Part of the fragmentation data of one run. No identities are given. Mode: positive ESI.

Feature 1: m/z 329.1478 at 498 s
69.031 11
79.055 7
81.034 11
81.070 15
85.029 8
93.032 5
93.070 25
94.074 5
97.028 9
109.029 7
111.044 10
121.066 21
121.101 36
149.060 9
149.096 100
150.099 10
167.072 14
167.100 11

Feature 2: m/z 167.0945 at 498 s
65.037 9
67.055 14
77.038 100
78.044 8
79.053 42
81.035 9
81.070 8
91.054 85
92.062 10
93.071 81
95.049 17
95.092 7
103.054 10
105.043 8
105.071 14
121.064 8
131.046 11
152.079 8

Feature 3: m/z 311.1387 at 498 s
69.032 12
77.037 9
79.054 34
81.034 14
85.029 11
91.054 7
93.034 5
93.070 77
94.070 6
97.027 10
105.068 8
111.044 10
121.102 52
127.039 6
131.086 7
149.096 100
150.099 14
167.105 15

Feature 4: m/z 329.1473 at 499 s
69.033 13
79.054 9
81.070 17
85.028 15
91.057 7
93.070 41
97.028 11
109.027 9
111.043 9
121.065 44
121.101 32
127.040 7
149.061 22
149.096 100
150.102 12
167.071 41
168.072 7
293.138 6

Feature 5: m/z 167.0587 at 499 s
67.054 9
77.038 97
78.042 8
79.054 21
81.032 16
81.069 10
91.054 100
92.058 9
93.069 68
94.074 4
95.048 11
95.086 4
97.064 5
103.054 6
105.044 13
109.064 4
121.065 13
121.098 5

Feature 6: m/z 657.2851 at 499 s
81.071 10
97.030 6
127.035 12
149.059 43
149.097 91
150.099 6
167.071 49
167.108 53
275.125 12
293.145 20
311.146 100
312.149 21
329.157 36
330.169 7
459.222 8
459.290 5
585.270 5
621.278 8

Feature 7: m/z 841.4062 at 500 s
149.095 28
167.106 21
235.093 4
275.136 12
293.138 7
311.148 100
312.151 15
329.154 38
330.162 9
347.164 7
459.239 8
585.272 6
586.280 4
603.280 8
621.285 29
622.284 13
639.292 10
640.308 5

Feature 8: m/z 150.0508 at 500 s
65.038 6
77.039 100
78.045 17
79.054 23
80.061 4
81.038 9
91.054 89
92.058 9
93.070 24
95.050 14
103.055 19
104.059 3
105.044 14
119.051 5
120.054 3
121.065 29
131.048 22
134.034 20

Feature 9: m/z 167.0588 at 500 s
65.040 4
67.054 4
77.038 100
78.042 10
79.055 16
81.034 10
83.047 4
91.055 85
92.059 6
93.070 67
95.012 5
95.050 15
97.066 4
103.054 8
105.044 12
105.066 5
107.050 4
121.065 14

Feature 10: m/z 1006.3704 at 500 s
149.060 5
167.071 51
168.075 7
297.108 6
329.124 100
330.128 15
331.135 3
495.197 5
512.211 13
513.223 3

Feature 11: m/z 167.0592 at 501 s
65.038 3
67.054 6
77.038 100
78.043 9
79.054 11
81.033 15
91.055 88
92.059 7
93.070 67
94.071 7
95.012 5
95.048 14
103.053 10
105.043 10
107.049 5
121.067 14
131.050 3
149.057 5

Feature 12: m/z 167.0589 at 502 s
53.039 2
65.039 6
67.054 4
77.038 100
78.042 12
79.054 9
81.034 13
81.073 3
91.054 93
92.057 8
93.069 60
94.074 4
95.051 8
103.054 8
105.042 12
121.065 12
131.045 3
149.061 2

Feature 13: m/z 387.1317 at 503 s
137.060 100
138.064 15
165.054 87
173.062 10
175.075 58
176.077 14
187.075 21
203.071 72
205.081 10
215.072 28
217.087 17
233.079 13
298.083 44
299.091 20
311.092 19
319.098 11
339.119 10
351.125 17

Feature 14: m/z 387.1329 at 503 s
135.044 11
137.060 100
165.055 63
173.059 13
175.076 62
187.076 29
203.070 67
204.076 12
215.071 30
217.084 17
233.078 9
261.089 13
293.111 9
298.085 31
299.091 14
311.091 11
319.097 13
351.120 16

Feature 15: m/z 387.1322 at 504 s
135.041 18
137.060 100
138.063 11
143.047 13
165.054 68
173.059 13
175.075 56
176.078 16
187.077 20
189.088 20
203.070 73
204.074 13
215.074 23
217.088 20
298.082 37
299.085 13
339.117 17
351.118 14

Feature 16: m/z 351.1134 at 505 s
131.059 3
174.078 3
189.096 4
199.199 3
259.077 3
260.092 5
263.108 11
289.085 100
290.094 30
291.101 22
292.103 14
305.092 3
306.081 5
319.099 3
321.107 18
321.178 3
322.115 5
333.112 4

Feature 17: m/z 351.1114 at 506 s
75.048 6
177.081 2
189.090 3
259.071 3
263.106 11
268.075 3
275.072 2
278.083 2
289.085 100
290.086 30
291.105 19
292.108 4
306.088 3
309.175 2
320.109 3
321.112 11
321.179 2
322.109 8

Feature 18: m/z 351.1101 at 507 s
135.066 3
189.088 3
252.074 3
253.044 3
260.077 3
262.087 3
263.111 5
276.071 6
289.086 100
290.089 42
291.099 29
292.094 7
308.098 3
321.111 8
322.118 4
323.123 3
333.126 5

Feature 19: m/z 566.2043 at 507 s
81.032 10
135.044 19
137.063 15
151.076 55
175.076 17
181.096 8
189.092 8
203.074 29
205.085 10
219.102 100
220.104 20
233.081 27
263.089 17
298.086 10
339.119 18
351.126 17
369.130 21
370.122 10

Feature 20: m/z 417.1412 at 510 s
165.055 34
166.057 14
167.070 28
173.060 27
187.072 9
203.069 100
204.075 14
205.084 39
215.070 24
217.085 45
233.094 9
321.109 10
328.094 41
329.113 11
338.108 11
341.104 10
381.130 11
382.139 11

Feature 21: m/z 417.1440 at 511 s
165.054 47
167.070 31
173.066 16
181.081 10
187.073 7
203.069 100
204.074 15
205.086 19
215.069 32
216.072 9
217.086 20
233.088 9
263.093 16
328.095 36
329.104 13
341.104 11
349.107 13
381.138 10

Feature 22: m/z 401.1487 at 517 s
137.061 100
138.064 7
151.075 5
165.054 11
175.071 5
179.068 19
180.071 5
181.046 7
189.085 4
195.065 16
196.103 5
219.102 10
231.099 4
247.096 4
249.114 4
353.219 5
371.159 7
383.153 4

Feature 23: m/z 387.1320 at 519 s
137.060 93
138.062 13
165.053 74
173.058 12
175.075 91
176.081 13
187.076 24
203.070 100
204.072 12
215.069 34
217.085 26
233.084 13
298.083 49
299.091 37
311.089 15
319.099 12
339.119 15
351.117 14

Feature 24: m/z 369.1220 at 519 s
137.059 100
151.037 16
165.055 62
175.073 17
187.074 24
203.069 17
215.071 42
216.074 18
217.086 21
281.118 16
292.103 16
298.079 38
299.089 32
319.093 34
321.123 20
324.099 16
339.125 16
351.123 20

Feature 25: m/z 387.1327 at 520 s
137.059 100
138.064 11
165.056 61
175.075 79
187.076 23
189.088 13
203.070 69
204.072 12
215.071 24
217.088 9
245.081 8
261.088 8
298.085 42
299.086 15
319.089 10
321.107 12
339.121 11
351.119 16

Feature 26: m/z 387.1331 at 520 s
137.059 100
165.054 56
173.058 9
175.075 61
187.074 19
189.094 9
191.068 7
203.070 62
215.070 30
217.086 13
233.080 10
245.079 9
298.082 49
299.089 16
311.096 9
319.095 11
339.124 9
351.124 15

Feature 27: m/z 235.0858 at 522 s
115.054 34
116.060 11
117.068 21
129.069 14
137.065 9
143.048 22
144.051 16
145.062 25
160.053 49
161.055 9
172.057 13
173.059 19
175.076 100
176.086 8
187.077 56
188.048 8
203.068 11
215.065 14

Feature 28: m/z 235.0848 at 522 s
115.053 37
117.070 20
128.065 8
131.051 8
137.065 15
143.048 23
144.055 14
145.063 13
160.051 50
172.054 13
173.064 11
174.059 7
175.074 100
187.077 45
188.041 10
188.078 17
203.069 10
215.070 13

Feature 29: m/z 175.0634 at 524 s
91.052 7
102.044 11
103.058 6
104.059 8
115.054 100
116.062 26
117.067 10
119.048 11
128.063 14
129.077 5
131.051 12
132.057 32
143.050 11
144.061 22
145.064 5
160.053 55
161.051 13

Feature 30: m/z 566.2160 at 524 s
85.027 23
137.059 39
145.054 14
165.055 32
175.083 38
187.073 14
203.072 100
204.075 18
205.085 35
215.074 23
217.083 13
233.081 61
235.094 25
263.091 70
299.088 17
339.123 16
351.123 33
369.130 53

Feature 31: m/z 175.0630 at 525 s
91.052 9
103.054 10
104.062 13
115.053 100
116.057 30
117.072 16
127.076 8
128.063 8
131.048 20
132.056 21
133.064 5
142.043 11
144.055 14
145.071 7
147.084 7
155.061 5
160.054 69
161.053 13

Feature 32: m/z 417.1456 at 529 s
165.054 37
167.071 33
173.060 24
187.071 9
203.071 100
205.082 35
215.070 39
217.086 26
233.078 12
245.075 22
247.096 12
263.092 12
328.089 48
329.105 13
337.100 10
341.102 11
349.102 13
381.129 22

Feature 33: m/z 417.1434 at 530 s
165.054 42
167.071 32
173.060 19
174.059 8
175.075 11
187.075 10
203.071 100
204.074 15
205.086 23
215.071 41
217.086 22
233.080 13
245.079 8
263.090 9
313.072 11
328.095 49
329.099 16
381.131 13

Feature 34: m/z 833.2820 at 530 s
165.052 12
167.071 9
203.069 27
205.087 22
233.081 51
234.083 13
235.094 12
263.091 100
264.093 14
265.106 39
266.111 5
328.092 22
329.098 7
369.131 8
381.134 15
399.143 91
400.149 25
417.155 17

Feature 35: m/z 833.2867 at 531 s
165.057 10
203.071 23
205.086 19
233.080 46
234.079 6
235.097 13
263.091 100
264.094 14
265.105 25
266.107 8
328.092 14
329.103 6
369.134 5
381.128 11
382.138 6
399.143 73
400.150 21
417.159 11

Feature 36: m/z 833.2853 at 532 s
165.055 8
167.071 6
203.069 22
205.085 18
233.081 50
234.085 6
235.095 10
263.092 95
264.095 18
265.107 36
266.111 6
328.094 17
369.134 7
381.133 18
399.144 100
400.144 24
417.150 12
418.157 5

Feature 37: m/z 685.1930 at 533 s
177.055 100
178.060 12
181.053 8
288.216 4
321.100 5
329.097 6
339.109 26
340.124 4
551.926 4

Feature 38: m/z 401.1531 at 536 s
137.059 100
138.064 12
151.039 62
152.040 7
165.062 9
167.069 8
169.085 6
181.087 53
195.065 15
219.101 10
292.158 6
307.131 7
313.077 7
329.111 11
353.129 7
370.103 6
371.143 15
401.159 14

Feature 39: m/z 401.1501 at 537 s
137.059 100
138.067 14
151.040 34
152.045 6
165.067 7
166.062 9
181.085 40
182.090 6
195.061 15
196.072 5
203.073 5
207.099 5
209.085 7
217.083 6
219.105 6
328.103 4
329.159 5
371.149 11

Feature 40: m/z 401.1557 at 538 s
81.067 7
137.059 100
138.064 11
150.027 5
151.039 27
152.041 6
165.048 8
166.060 6
167.070 8
178.047 5
181.084 25
182.090 5
195.067 12
196.073 6
205.088 9
371.136 15
371.194 6
401.160 16

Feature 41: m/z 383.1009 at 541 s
135.047 20
163.043 6
165.051 6
165.078 8
173.082 7
175.038 6
175.067 9
187.067 8
193.049 100
194.051 7
275.076 6
305.088 8
306.073 8
307.088 12
320.105 6
335.097 12
337.121 9
365.102 6

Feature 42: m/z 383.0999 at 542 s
99.051 5
135.043 17
149.055 4
161.060 5
163.036 4
165.051 21
175.041 11
189.055 7
191.075 4
193.049 100
205.089 5
305.074 7
307.089 4
335.143 5
337.095 10
338.122 5
347.128 5
365.106 8

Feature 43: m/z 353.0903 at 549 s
135.044 31
136.049 6
137.057 5
159.043 4
161.061 7
163.039 100
164.059 7
173.059 4
175.043 7
213.066 4
249.091 6
277.085 11
291.075 4
305.086 4
307.090 8
317.081 20
319.093 5
335.090 11

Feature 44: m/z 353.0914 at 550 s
117.040 3
135.043 31
137.061 5
147.046 4
159.042 5
161.061 6
163.039 100
164.044 11
165.067 3
175.037 13
213.056 4
277.087 6
305.080 4
307.099 8
308.106 3
317.077 19
318.084 4
335.090 12

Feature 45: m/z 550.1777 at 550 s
135.043 100
136.049 5
163.041 5
201.046 3
203.070 81
204.074 16
305.083 4
307.081 3
335.073 4
353.104 4

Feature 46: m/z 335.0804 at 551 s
135.040 7
163.036 9
173.076 5
189.067 6
217.064 9
219.071 5
234.986 5
247.073 47
248.076 14
249.087 9
265.181 3
267.065 5
275.070 100
276.076 10
277.086 7
304.074 4
305.083 32
306.078 7

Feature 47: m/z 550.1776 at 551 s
81.033 5
135.044 100
136.046 12
163.034 6
203.070 79
204.069 9
305.078 4
307.101 4
335.088 6
353.097 3

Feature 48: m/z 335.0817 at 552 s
135.041 8
163.039 12
163.072 5
173.055 5
189.071 8
194.989 5
217.070 11
219.081 4
247.073 56
248.081 10
249.089 6
275.069 100
276.072 19
277.084 13
305.081 37
306.073 4
307.098 6
317.067 4

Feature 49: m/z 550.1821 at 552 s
81.034 3
135.044 100
135.097 3
136.046 9
173.064 3
203.071 96
204.072 15
305.079 8
323.090 5
335.089 4

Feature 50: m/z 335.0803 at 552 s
135.043 12
163.042 7
173.058 4
175.037 5
189.065 4
217.066 12
245.056 6
247.073 61
248.075 9
248.128 5
267.064 8
275.072 100
276.070 24
277.084 8
305.080 43
306.083 5
307.091 5
307.137 4

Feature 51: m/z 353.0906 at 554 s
77.039 6
135.043 33
149.020 9
159.043 5
161.058 4
163.039 100
164.040 11
165.052 13
175.039 13
249.092 5
259.069 5
277.082 10
305.085 8
307.096 17
317.079 23
318.080 5
321.075 5
335.085 10

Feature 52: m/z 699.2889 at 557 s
97.031 6
149.096 100
150.098 21
167.104 35
175.082 6
177.055 7
187.086 6
265.118 8
293.149 11
311.147 71
312.156 6
355.155 7
371.162 7
551.252 5

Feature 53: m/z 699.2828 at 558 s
137.061 5
145.049 3
149.096 100
150.095 9
167.067 4
167.107 24
175.080 4
205.080 5
235.095 5
265.108 5
293.139 10
311.150 55
312.150 9
327.154 3
341.136 4
355.160 5
371.145 10
372.141 5

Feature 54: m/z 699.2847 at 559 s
137.058 7
149.096 100
150.101 7
167.069 3
167.106 25
168.110 4
175.074 6
205.089 6
235.099 6
265.111 6
293.137 12
294.132 3
311.150 67
312.150 15
327.146 4
353.132 5
355.151 5
371.150 7

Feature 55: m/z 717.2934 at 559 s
137.056 5
149.097 100
150.104 8
167.107 34
168.111 5
205.087 5
219.102 4
235.094 17
265.109 7
266.116 4
293.137 15
311.147 79
312.151 15
329.155 18
341.145 4
353.146 4
356.161 3
371.148 15

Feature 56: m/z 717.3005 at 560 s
127.039 5
145.051 5
149.096 89
150.100 8
167.107 55
168.109 7
175.078 6
205.084 9
217.087 5
235.099 9
265.100 8
293.139 17
311.147 100
312.150 26
327.136 5
329.163 19
355.156 6
371.147 16

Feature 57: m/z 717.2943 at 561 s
121.102 7
137.061 8
149.096 100
150.098 8
167.107 42
205.091 4
217.082 6
235.102 5
247.087 4
265.110 9
293.138 14
311.149 93
312.144 21
327.151 6
329.161 17
330.160 5
371.144 13
372.146 4

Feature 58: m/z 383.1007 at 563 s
135.044 15
137.059 22
161.060 4
163.038 11
165.053 18
175.041 10
179.034 9
189.059 6
193.050 100
194.055 10
203.069 6
305.086 4
307.098 6
335.101 4
337.102 7
338.105 5
347.095 6
365.093 7

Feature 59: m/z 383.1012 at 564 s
135.043 20
137.059 10
163.041 5
165.053 20
175.040 6
179.035 9
189.059 3
193.050 100
194.052 13
279.110 5
303.082 3
305.078 4
307.095 4
335.094 4
337.108 11
347.089 8
351.072 4
365.105 7

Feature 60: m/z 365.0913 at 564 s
69.033 12
135.044 12
193.050 9
203.069 55
247.078 20
249.094 11
266.059 9
275.067 24
277.083 18
290.056 10
297.076 61
303.063 35
304.071 40
305.080 100
306.078 19
307.100 10
335.093 43
336.094 11

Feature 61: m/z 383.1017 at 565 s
135.043 15
137.059 5
163.037 6
165.054 13
175.039 7
179.034 8
189.051 6
193.050 100
194.053 10
201.049 3
203.064 3
279.097 6
307.097 4
335.093 5
337.110 9
338.104 4
347.090 6
365.103 7

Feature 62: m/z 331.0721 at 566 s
81.083 25
95.086 35
137.130 17
217.069 48
218.050 24
219.053 16
229.059 25
230.060 44
231.063 27
265.173 14
270.056 35
286.083 16
311.124 20
315.056 44
316.057 100

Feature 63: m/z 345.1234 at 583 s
67.051 6
81.067 7
86.064 6
95.085 49
213.051 10
217.050 100
218.052 16
225.101 7
230.085 6
231.065 11
250.112 7
251.101 14
251.266 6
252.099 8
265.121 7
311.127 12
312.125 6
313.103 6

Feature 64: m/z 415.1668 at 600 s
151.075 100
152.079 15
165.054 26
166.057 4
174.071 5
181.085 29
189.097 16
195.066 13
217.087 8
219.095 14
219.132 7
233.108 4
335.159 4
385.165 9

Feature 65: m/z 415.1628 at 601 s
151.075 100
152.077 17
152.107 4
165.056 17
166.063 6
181.086 22
188.085 4
189.092 7
195.062 15
217.087 5
219.121 16
221.126 5
247.097 8
249.110 14
330.205 4
336.143 5
385.164 13
415.168 10

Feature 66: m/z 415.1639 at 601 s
151.075 100
151.188 3
152.078 12
153.090 3
165.056 23
166.056 3
173.083 3
181.085 32
189.089 8
195.064 21
196.066 5
217.085 5
219.102 12
247.095 3
249.115 4
354.146 3
385.163 10
386.172 3

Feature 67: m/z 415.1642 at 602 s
151.075 100
152.081 7
152.142 3
165.056 17
166.061 5
181.087 20
182.090 4
189.091 5
195.063 13
196.067 3
217.085 4
219.101 7
247.096 3
249.119 3
385.164 12
386.170 4
397.157 2
415.168 5

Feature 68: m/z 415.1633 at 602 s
151.075 100
152.078 13
165.054 13
166.057 3
181.086 17
188.081 3
189.093 3
195.065 19
219.103 10
247.102 3
249.106 6
379.164 3
385.165 9
386.166 3
387.169 3

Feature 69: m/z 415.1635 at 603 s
107.050 2
136.050 3
151.076 100
152.079 12
165.054 18
166.057 4
181.086 23
182.104 2
189.091 4
195.067 11
196.067 3
219.102 6
247.097 4
249.110 2
354.145 2
366.152 2
385.166 13
386.159 4

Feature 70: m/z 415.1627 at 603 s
151.075 100
152.077 8
165.055 19
166.059 4
181.085 19
188.081 2
189.086 6
190.091 2
195.064 12
217.080 4
219.106 9
247.100 3
249.121 3
385.161 9
386.161 2
386.192 2

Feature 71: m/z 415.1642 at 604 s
135.042 3
151.075 100
152.079 10
165.054 20
166.063 5
181.087 21
188.092 3
189.091 5
195.063 14
196.065 3
219.101 7
220.110 3
247.097 4
249.115 3
379.148 2
385.171 8
386.176 3
415.169 8

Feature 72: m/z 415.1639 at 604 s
135.042 2
151.075 100
151.137 2
152.079 10
165.055 16
166.061 7
181.084 31
182.092 6
189.088 5
195.068 13
217.090 3
219.104 7
247.098 3
249.109 3
353.124 3
379.140 3
385.166 9
386.173 3

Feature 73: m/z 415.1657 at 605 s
107.055 3
151.076 100
152.078 16
165.054 31
166.064 8
181.087 33
182.088 3
189.091 2
195.064 20
217.086 2
219.102 9
247.097 3
248.089 3
249.115 5
385.164 10
386.164 4
387.171 2
397.171 2

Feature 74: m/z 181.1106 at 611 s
69.070 19
79.054 30
81.069 36
91.053 37
93.070 81
95.056 10
95.086 37
97.063 12
105.068 24
107.085 100
119.085 25
121.063 16
121.101 36
130.078 11
135.117 63
139.074 11
145.101 26
163.110 34

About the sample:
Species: Eremophila macdonnellii
MS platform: micrOTOF-Q II
Preparation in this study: Leaf material extracted (weight normalised), 50% acetonitrile extract, LC-MS/MS on micrOTOF-Q II, used for feature-based molecular networking.
This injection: material: leaf extract; setting: eremean; phylogenetic clade: h
Study: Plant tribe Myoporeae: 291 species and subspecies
